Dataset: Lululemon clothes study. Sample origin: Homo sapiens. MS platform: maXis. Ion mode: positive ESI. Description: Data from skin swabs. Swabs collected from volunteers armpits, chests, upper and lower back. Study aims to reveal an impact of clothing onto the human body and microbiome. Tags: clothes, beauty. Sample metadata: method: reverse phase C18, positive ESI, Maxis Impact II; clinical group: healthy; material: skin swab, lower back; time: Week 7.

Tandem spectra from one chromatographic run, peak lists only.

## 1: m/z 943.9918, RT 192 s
301.0959: 16
515.1616: 17
571.8626: 25
605.1601: 14
634.2787: 16
699.6794: 19
765.2776: 13
848.8445: 15
865.3555: 15
943.9903: 100

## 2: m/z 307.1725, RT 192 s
107.0475: 20
113.0604: 100
114.0613: 19
202.1110: 24
260.9118: 25
278.1328: 17
281.1132: 19
289.0992: 19
289.1296: 17
291.1337: 55

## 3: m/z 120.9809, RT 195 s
84.9604: 100
97.0286: 22
102.9726: 18
120.9787: 20

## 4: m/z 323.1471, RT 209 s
117.0713: 16
247.1004: 13
251.8595: 20
279.1202: 13
290.8967: 29
298.0732: 13
306.2042: 19
313.0865: 19
321.2578: 18
323.1465: 100

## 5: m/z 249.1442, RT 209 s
101.0575: 39
115.0738: 25
167.0922: 24
175.1096: 28
190.1012: 42
202.9245: 5
206.0656: 26
221.0895: 15
233.1503: 32
249.1457: 100

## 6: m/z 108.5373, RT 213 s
90.5284: 36
96.0063: 24
97.9901: 16
98.5115: 100

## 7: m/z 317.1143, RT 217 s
107.0486: 29
116.9895: 10
156.9764: 11
171.0046: 14
176.0306: 10
260.0985: 12
267.0389: 18
275.0661: 12
305.1528: 10
317.1162: 100

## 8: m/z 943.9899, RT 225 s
351.0147: 19
356.0284: 17
433.9301: 18
510.7509: 16
684.6903: 14
710.1807: 15
833.4587: 14
870.9540: 14
942.3513: 15
943.9912: 100

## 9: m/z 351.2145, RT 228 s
96.0854: 28
117.0886: 25
190.1206: 30
263.1752: 29
282.1262: 23
298.9026: 34
332.1608: 23
333.1815: 28
349.1183: 23
351.2112: 100

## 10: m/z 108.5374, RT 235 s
77.9967: 24
89.8495: 14
98.0158: 27
98.5133: 100

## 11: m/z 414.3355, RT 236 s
166.9224: 12
227.1295: 7
241.1266: 11
242.2070: 8
368.9036: 12
379.1985: 8
395.2608: 8
408.0963: 8
412.2465: 8
414.3348: 100

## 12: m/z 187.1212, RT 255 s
83.0680: 13
134.9324: 16
149.0717: 14
152.9554: 13
165.1160: 11
187.1204: 100

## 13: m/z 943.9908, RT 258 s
163.0800: 16
285.1072: 12
341.0715: 12
385.1936: 12
418.8834: 14
470.9871: 17
629.0831: 18
657.9526: 12
906.9446: 21
943.9944: 100

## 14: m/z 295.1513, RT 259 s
115.1144: 22
137.0968: 19
165.0928: 22
167.1024: 22
179.0335: 20
201.0847: 29
255.0661: 22
275.1320: 31
279.1201: 21
295.1537: 100

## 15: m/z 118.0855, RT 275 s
118.0343: 15
118.0871: 100

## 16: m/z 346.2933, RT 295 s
227.2029: 57
228.2072: 39
237.0865: 16
282.0525: 15
288.9877: 15
294.8331: 14
316.1386: 18
335.8585: 16
338.8909: 21
346.2939: 100

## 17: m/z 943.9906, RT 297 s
181.0462: 17
254.2671: 16
427.1367: 19
557.1149: 17
603.4222: 18
650.6634: 15
658.2186: 19
768.6805: 15
907.4908: 16
943.9891: 100

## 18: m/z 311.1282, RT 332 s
142.9406: 17
143.1049: 33
204.9379: 39
265.0618: 22
271.1266: 24
294.9286: 23
302.1613: 41
311.1272: 100

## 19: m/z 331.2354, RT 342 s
135.9916: 19
163.1515: 20
201.1413: 28
213.1553: 17
262.0844: 21
271.2050: 100
272.2058: 20
301.0687: 17
313.1925: 19
315.0844: 17

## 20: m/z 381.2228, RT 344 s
181.0491: 22
197.0445: 25
262.8651: 33
267.0858: 19
268.1283: 26
337.1884: 35
339.8925: 24
377.7574: 19
379.1909: 29
381.2228: 100

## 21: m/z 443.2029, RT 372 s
227.1086: 23
255.9532: 21
277.9572: 18
317.2054: 26
363.3137: 21
371.2752: 16
381.2646: 18
419.1492: 18
437.1861: 36
443.2065: 100

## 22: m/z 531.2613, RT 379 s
103.0391: 37
273.1669: 30
303.1454: 41
326.8180: 47
406.8501: 31
411.3332: 34
510.0041: 32
521.5550: 30
529.3015: 100
531.2646: 82

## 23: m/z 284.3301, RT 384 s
83.0860: 20
111.0757: 15
207.0528: 15
236.1488: 15
247.2442: 19
262.0968: 9
275.9119: 23
284.3318: 100

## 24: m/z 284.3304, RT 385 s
240.9159: 5
263.0777: 12
265.2463: 15
267.2382: 11
284.3314: 100

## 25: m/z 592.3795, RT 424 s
86.0952: 23
119.0989: 19
166.0896: 25
173.1019: 20
325.0524: 19
518.8927: 23
557.1382: 21
589.4265: 40
589.8990: 24
592.3813: 100

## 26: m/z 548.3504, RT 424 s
97.1050: 12
117.0928: 13
153.1647: 16
186.1243: 14
330.7427: 15
480.7748: 13
526.9851: 13
545.8458: 13
546.3561: 20
548.3551: 100

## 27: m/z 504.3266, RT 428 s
133.0847: 18
177.1180: 13
210.1130: 13
254.1431: 12
333.1809: 12
381.8513: 12
493.3326: 14
493.8415: 16
501.3399: 15
504.3274: 100

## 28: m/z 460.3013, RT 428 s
89.0606: 25
133.0867: 20
144.0809: 14
166.0921: 13
177.1153: 12
221.1370: 13
351.1971: 12
352.2536: 13
363.3094: 12
460.3035: 100

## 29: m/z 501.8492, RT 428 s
202.9385: 100
207.0156: 71
218.8711: 90
285.2753: 66
330.7390: 95
395.7356: 98
401.7602: 95
493.8335: 90
499.3336: 71
501.8473: 100

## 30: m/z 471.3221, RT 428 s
89.0649: 56
127.1493: 95
133.0883: 100
177.1113: 68
188.0992: 54
199.1294: 56
221.1335: 70
377.2111: 58
391.3358: 74
466.2450: 54
